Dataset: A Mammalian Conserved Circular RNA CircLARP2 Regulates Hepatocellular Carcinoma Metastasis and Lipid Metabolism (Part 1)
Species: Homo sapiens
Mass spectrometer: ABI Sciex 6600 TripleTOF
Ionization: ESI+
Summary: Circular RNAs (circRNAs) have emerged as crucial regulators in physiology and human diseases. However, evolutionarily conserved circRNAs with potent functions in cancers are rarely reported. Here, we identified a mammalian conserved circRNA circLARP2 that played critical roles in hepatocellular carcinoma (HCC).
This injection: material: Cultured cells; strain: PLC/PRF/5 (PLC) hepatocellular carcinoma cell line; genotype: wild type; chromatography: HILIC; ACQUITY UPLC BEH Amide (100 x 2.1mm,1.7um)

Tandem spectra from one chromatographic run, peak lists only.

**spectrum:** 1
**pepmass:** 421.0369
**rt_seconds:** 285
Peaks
'40.9598','7'
'94.9262','7'
'160.8964','7'
'176.8633','7'
'176.8820','7'
'178.8818','7'
'222.0132','39'
'223.0152','7'
'225.0048','7'
'237.9879','100'
'238.9731','7'
'238.9992','7'
'240.0017','7'
'240.9867','20'
'339.9199','7'
'339.9510','20'

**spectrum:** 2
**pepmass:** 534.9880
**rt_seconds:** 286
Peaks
'237.9857','100'

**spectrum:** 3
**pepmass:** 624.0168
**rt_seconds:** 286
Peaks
'176.8727','3'
'178.8648','5'
'178.8742','3'
'225.9691','9'
'237.9922','100'
'238.9927','3'
'239.9865','5'
'424.9817','5'
'425.0077','3'
'436.9977','6'
'437.0329','5'

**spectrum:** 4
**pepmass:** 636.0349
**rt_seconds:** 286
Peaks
'176.8652','3'
'237.9857','100'
'238.9883','3'
'239.9865','3'
'437.0241','13'

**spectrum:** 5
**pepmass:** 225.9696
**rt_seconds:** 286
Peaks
'109.0390','100'

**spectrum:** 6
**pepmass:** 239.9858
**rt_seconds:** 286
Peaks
'40.9597','100'

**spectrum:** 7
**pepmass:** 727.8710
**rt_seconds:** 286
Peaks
'234.9216','10'
'237.9877','77'
'332.8887','11'
'335.9647','100'
'433.9388','85'
'531.9299','3'

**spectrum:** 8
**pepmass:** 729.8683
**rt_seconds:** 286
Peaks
'176.8763','18'
'234.9151','11'
'236.9224','12'
'237.9877','68'
'239.9885','33'
'332.8912','11'
'334.8786','7'
'334.8966','23'
'335.9673','100'
'336.9648','7'
'336.9854','6'
'337.9586','57'
'373.9260','7'
'433.9330','66'
'435.9405','90'
'473.8668','8'
'473.8974','7'
'533.8925','6'

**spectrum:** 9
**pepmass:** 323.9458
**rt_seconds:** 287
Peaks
'113.0368','100'
'136.9407','50'
'225.9626','100'

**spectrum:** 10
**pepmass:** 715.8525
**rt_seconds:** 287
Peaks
'136.9407','6'
'176.8781','6'
'225.9732','38'
'234.9237','26'
'236.9137','3'
'237.9812','3'
'237.9899','6'
'239.9950','3'
'323.9478','92'
'332.8887','32'
'335.9698','3'
'337.9586','3'
'419.9586','3'
'419.9759','3'
'421.9220','100'
'430.8648','3'
'510.7230','3'
'519.9163','10'

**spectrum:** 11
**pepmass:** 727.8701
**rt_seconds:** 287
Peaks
'234.9194','12'
'237.9899','86'
'332.8938','18'
'333.8970','4'
'334.8838','4'
'335.9595','96'
'433.9418','100'
'531.9170','5'

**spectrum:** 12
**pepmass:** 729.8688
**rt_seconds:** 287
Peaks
'138.9377','4'
'176.8781','10'
'234.9172','17'
'236.9094','15'
'237.9899','79'
'238.9903','6'
'239.9863','43'
'332.8938','17'
'334.8915','11'
'334.9095','14'
'335.8874','6'
'335.9673','94'
'337.9612','58'
'433.9476','56'
'435.9375','100'
'473.8760','7'
'533.8925','6'
'533.9218','7'

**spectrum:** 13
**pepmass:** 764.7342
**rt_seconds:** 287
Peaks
'136.9341','4'
'176.8744','52'
'234.9129','4'
'237.9942','4'
'332.8964','4'
'371.6551','4'
'372.8263','100'
'470.8037','79'
'508.7939','4'
'568.7473','8'
'568.7842','9'
'706.6964','4'

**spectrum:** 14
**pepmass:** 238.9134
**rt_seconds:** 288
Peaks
'40.9651','100'
'138.9376','4'

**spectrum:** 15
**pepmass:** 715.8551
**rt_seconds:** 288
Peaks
'136.9341','6'
'225.9710','56'
'234.9193','21'
'239.9819','3'
'321.9603','3'
'323.9401','99'
'332.8988','25'
'335.9723','3'
'419.9441','3'
'421.9190','100'
'430.8735','3'
'519.8777','5'
'519.9033','8'
'608.6913','3'

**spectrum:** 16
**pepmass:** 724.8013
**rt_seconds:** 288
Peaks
'136.9390','6'
'234.9193','29'
'332.8988','100'
'430.8735','14'
'528.8295','4'

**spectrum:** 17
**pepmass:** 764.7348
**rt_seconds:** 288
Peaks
'136.9390','5'
'176.8744','54'
'234.9193','5'
'274.8420','3'
'332.8809','8'
'334.8965','3'
'371.6739','3'
'372.8316','100'
'470.8096','79'
'568.7706','16'
'568.8343','3'

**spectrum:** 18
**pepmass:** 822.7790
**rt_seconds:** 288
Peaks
'234.9172','14'
'332.8963','100'
'430.8705','36'
'528.8521','45'
'626.8352','4'

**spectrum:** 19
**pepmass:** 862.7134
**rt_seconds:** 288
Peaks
'176.8818','18'
'176.8912','5'
'234.9064','5'
'234.9301','5'
'332.8886','7'
'372.8235','69'
'430.8793','7'
'470.8035','91'
'528.8489','5'
'568.7806','100'
'666.7568','34'
'666.8257','7'
'804.6859','5'

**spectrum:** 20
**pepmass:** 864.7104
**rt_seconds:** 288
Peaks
'176.8688','19'
'178.8741','19'
'234.9107','19'
'332.8911','14'
'372.8316','89'
'374.8204','47'
'470.7975','61'
'470.8279','68'
'472.8120','80'
'510.7260','14'
'568.7405','18'
'568.7773','36'
'568.7941','70'
'570.7664','100'
'608.7052','23'
'608.7294','14'
'666.7532','19'
'668.7467','51'

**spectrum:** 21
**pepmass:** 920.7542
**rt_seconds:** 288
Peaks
'234.9172','5'
'332.8911','36'
'430.8676','17'
'528.8456','100'
'626.8176','32'

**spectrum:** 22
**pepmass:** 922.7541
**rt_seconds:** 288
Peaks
'234.9193','8'
'236.9050','4'
'332.8911','53'
'334.8914','29'
'430.8793','24'
'432.8680','23'
'470.8066','4'
'528.8489','82'
'529.8350','3'
'529.8479','3'
'530.8479','100'
'568.7706','8'
'568.8075','4'
'626.8141','28'
'626.8598','14'
'628.8281','52'
'666.7713','11'
'764.7462','4'

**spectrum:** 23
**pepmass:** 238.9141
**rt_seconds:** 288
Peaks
'40.9615','100'

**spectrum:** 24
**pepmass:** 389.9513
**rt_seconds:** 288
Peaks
'136.9357','6'
'193.9981','100'

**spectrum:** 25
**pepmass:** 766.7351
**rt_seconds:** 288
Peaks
'136.9407','8'
'176.8762','60'
'178.8590','8'
'178.8741','22'
'194.0020','8'
'234.9150','15'
'330.8253','8'
'332.8835','12'
'332.8988','12'
'372.8207','100'
'374.8258','93'
'428.7875','12'
'470.8188','36'
'471.8011','8'
'472.7906','70'
'472.8089','54'
'568.7740','12'
'570.8101','15'

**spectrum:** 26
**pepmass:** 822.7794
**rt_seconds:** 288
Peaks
'234.9150','14'
'332.8937','100'
'430.8705','26'
'528.8456','37'
'626.8211','3'

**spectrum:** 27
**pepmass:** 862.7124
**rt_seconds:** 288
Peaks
'176.8762','13'
'234.9172','10'
'332.8835','10'
'372.8262','71'
'430.8735','8'
'470.8066','91'
'528.8553','5'
'568.7740','100'
'606.7618','5'
'666.6951','5'
'666.7858','45'
'764.7307','5'
'764.7618','8'

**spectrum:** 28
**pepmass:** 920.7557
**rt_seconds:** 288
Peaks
'234.9129','7'
'332.8911','47'
'430.8705','22'
'528.8586','100'
'626.8387','39'

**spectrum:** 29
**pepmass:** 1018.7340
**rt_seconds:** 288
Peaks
'332.9065','21'
'430.8589','16'
'528.8521','86'
'626.8387','100'
'724.8127','11'
'822.7559','5'
'822.7962','5'

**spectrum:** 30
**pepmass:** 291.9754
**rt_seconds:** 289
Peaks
'94.9314','20'
'193.9997','100'

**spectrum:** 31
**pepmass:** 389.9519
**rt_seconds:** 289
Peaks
'136.9388','8'
'193.9977','100'

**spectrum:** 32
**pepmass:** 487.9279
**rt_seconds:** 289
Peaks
'136.9388','13'
'193.9997','100'
'234.9167','4'
'291.9667','4'

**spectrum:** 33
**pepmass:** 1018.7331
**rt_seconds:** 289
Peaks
'234.9146','5'
'332.8931','17'
'430.8727','15'
'528.8511','75'
'626.8270','100'
'724.8038','9'
'724.8340','7'
'822.7745','7'
'822.8109','3'

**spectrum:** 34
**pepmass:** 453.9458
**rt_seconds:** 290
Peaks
'257.9922','100'
'295.9517','85'

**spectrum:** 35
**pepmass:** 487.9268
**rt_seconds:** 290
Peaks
'136.9371','14'
'193.9977','100'
'234.9189','4'
'291.9691','4'

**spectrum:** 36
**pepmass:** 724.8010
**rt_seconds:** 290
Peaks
'136.9371','3'
'234.9167','29'
'332.8931','100'
'430.8669','13'
'528.8511','4'

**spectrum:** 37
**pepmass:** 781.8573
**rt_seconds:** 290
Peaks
'193.9938','8'
'234.9124','9'
'291.9763','19'
'332.8931','29'
'389.9543','100'
'430.8610','5'
'487.9142','22'
'528.8286','4'
'585.8978','17'

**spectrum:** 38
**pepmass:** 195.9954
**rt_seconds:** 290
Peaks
'40.9642','100'

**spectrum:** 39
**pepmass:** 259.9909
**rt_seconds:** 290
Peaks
'40.9606','100'

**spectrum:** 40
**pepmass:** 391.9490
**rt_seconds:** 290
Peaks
'40.9606','9'
'136.9408','5'
'138.9427','6'
'193.9982','100'
'195.9958','83'

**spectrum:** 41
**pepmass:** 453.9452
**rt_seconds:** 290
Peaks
'257.9906','86'
'295.9476','100'

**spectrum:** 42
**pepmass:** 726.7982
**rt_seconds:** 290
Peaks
'136.9408','11'
'138.9377','3'
'176.8726','5'
'234.9173','45'
'236.9095','32'
'332.8914','95'
'333.8946','3'
'334.8890','100'
'372.8264','7'
'430.8679','15'
'432.8712','26'
'470.8130','3'
'528.8557','5'
'530.8385','12'

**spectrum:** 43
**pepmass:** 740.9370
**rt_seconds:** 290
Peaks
'193.9962','48'
'234.9109','15'
'291.9723','55'
'332.8837','8'
'332.9093','5'
'349.0270','96'
'389.9469','77'
'447.0155','100'
'487.9185','5'
'544.9434','4'
'544.9828','8'

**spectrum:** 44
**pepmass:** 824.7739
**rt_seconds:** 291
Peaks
'136.9440','5'
'234.9195','21'
'236.9116','11'
'332.8965','100'
'334.8890','97'
'372.8210','5'
'430.8708','31'
'432.8654','38'
'470.8099','9'
'528.8589','28'
'529.8417','4'
'530.8514','54'
'626.8215','4'
'628.8425','4'

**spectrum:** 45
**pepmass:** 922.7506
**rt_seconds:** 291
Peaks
'234.9130','10'
'236.9138','4'
'332.8914','43'
'334.8864','40'
'430.8737','30'
'432.8595','20'
'528.8363','82'
'529.8579','4'
'530.8385','100'
'626.8074','31'
'628.8284','44'
'666.7499','7'
'726.8234','6'

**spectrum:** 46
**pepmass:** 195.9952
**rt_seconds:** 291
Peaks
'40.8411','3'
'40.9633','100'

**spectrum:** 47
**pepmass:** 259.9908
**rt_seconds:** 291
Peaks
'40.9588','100'

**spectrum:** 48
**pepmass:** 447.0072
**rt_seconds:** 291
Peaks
'193.9943','100'

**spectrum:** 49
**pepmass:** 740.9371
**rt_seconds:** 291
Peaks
'193.9962','40'
'234.9152','6'
'291.9746','56'
'332.8965','6'
'349.0375','52'
'389.9496','65'
'447.0095','100'
'487.9340','5'
'544.9926','13'

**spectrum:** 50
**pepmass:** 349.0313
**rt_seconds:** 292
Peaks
'94.9249','3'
'193.9983','100'

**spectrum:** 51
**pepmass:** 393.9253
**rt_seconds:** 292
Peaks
'40.9616','24'
'94.9345','9'
'96.9232','3'
'136.9326','3'
'138.9246','3'
'138.9378','13'
'138.9461','3'
'140.9376','3'
'149.9265','3'
'178.8743','9'
'184.9714','3'
'189.9041','9'
'193.9964','46'
'194.9939','3'
'195.9979','95'
'197.0143','3'
'198.0018','21'
'295.9478','100'

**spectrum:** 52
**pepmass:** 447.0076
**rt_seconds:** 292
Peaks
'193.9964','100'

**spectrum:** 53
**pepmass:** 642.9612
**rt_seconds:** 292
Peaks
'193.9964','100'
'234.9240','6'
'291.9749','39'
'349.0299','61'
'389.9583','10'
'447.0069','10'
'447.0336','8'

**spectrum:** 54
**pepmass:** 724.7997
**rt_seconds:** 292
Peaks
'136.9392','4'
'234.9175','31'
'332.8967','100'
'430.8711','11'
'528.8561','4'

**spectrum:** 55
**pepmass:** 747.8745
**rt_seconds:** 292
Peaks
'295.9526','20'
'332.8890','3'
'393.9226','39'
'491.8969','100'
'589.8962','20'

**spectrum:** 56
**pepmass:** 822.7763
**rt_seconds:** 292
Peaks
'234.9153','13'
'332.8941','100'
'430.8770','31'
'528.8496','41'
'626.7938','4'
'626.8184','4'

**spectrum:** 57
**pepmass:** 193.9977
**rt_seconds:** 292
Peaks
'91.0536','100'
'95.0440','33'
'119.0491','67'
'123.0439','33'
'136.0756','100'

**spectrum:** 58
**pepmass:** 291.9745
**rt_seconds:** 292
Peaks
'94.9276','5'
'136.9359','5'
'193.9964','100'

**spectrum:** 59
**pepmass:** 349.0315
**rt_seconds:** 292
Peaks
'193.9925','100'

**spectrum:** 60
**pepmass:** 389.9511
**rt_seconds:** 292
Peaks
'136.9409','8'
'194.0003','100'

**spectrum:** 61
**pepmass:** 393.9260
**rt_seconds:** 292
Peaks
'40.9616','14'
'94.9331','4'
'136.9343','8'
'138.9411','8'
'140.9309','4'
'149.9334','6'
'189.8944','4'
'189.9041','4'
'194.0003','36'
'195.9979','57'
'197.9899','23'
'295.9405','100'

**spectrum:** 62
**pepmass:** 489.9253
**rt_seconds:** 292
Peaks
'136.9425','15'
'138.9345','10'
'193.9964','100'
'195.9940','67'
'236.9118','3'
'293.9592','3'

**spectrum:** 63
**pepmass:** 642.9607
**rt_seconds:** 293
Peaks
'136.9441','3'
'193.9983','100'
'234.9132','4'
'291.9724','35'
'349.0325','46'
'389.9444','8'
'447.0099','11'

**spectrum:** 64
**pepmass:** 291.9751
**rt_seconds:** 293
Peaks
'136.9358','3'
'193.9982','100'

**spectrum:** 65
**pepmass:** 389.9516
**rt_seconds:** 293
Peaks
'136.9374','6'
'193.9962','100'

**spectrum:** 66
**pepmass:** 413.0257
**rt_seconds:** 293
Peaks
'193.9942','36'
'257.9905','100'
'295.9499','25'

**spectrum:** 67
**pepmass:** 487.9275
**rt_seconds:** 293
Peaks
'136.9391','9'
'194.0001','100'
'234.9151','3'
'291.9746','3'

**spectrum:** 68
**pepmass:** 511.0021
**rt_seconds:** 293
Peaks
'193.9903','28'
'257.9928','100'
'295.9451','38'

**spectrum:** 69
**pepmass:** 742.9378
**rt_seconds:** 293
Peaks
'193.9962','68'
'195.9957','18'
'234.9130','17'
'236.9224','8'
'291.9722','63'
'293.9685','48'
'332.8836','8'
'334.8967','14'
'349.0348','80'
'350.0515','7'
'351.0329','53'
'389.9468','63'
'391.9500','77'
'447.0005','58'
'449.0022','100'
'487.9308','7'
'546.9823','14'
'547.0085','11'

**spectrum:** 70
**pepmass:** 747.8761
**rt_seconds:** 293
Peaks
'295.9499','27'
'393.9278','40'
'491.9027','100'
'589.8854','23'

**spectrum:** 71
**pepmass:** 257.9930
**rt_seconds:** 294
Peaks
'257.9928','100'

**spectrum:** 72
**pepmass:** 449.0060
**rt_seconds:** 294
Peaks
'40.9606','4'
'193.9982','59'
'195.0035','3'
'195.9977','100'

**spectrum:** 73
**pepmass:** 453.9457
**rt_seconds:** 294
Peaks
'257.9928','98'
'295.9523','100'

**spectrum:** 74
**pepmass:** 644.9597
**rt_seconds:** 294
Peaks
'136.9391','5'
'193.9962','100'
'195.9918','33'
'234.9086','3'
'234.9259','4'
'236.9094','3'
'291.9818','24'
'293.9781','21'
'295.9499','3'
'349.0374','28'
'351.0276','24'
'389.9440','3'
'391.9362','5'
'391.9667','4'
'447.0035','4'
'447.0213','4'
'449.0141','8'
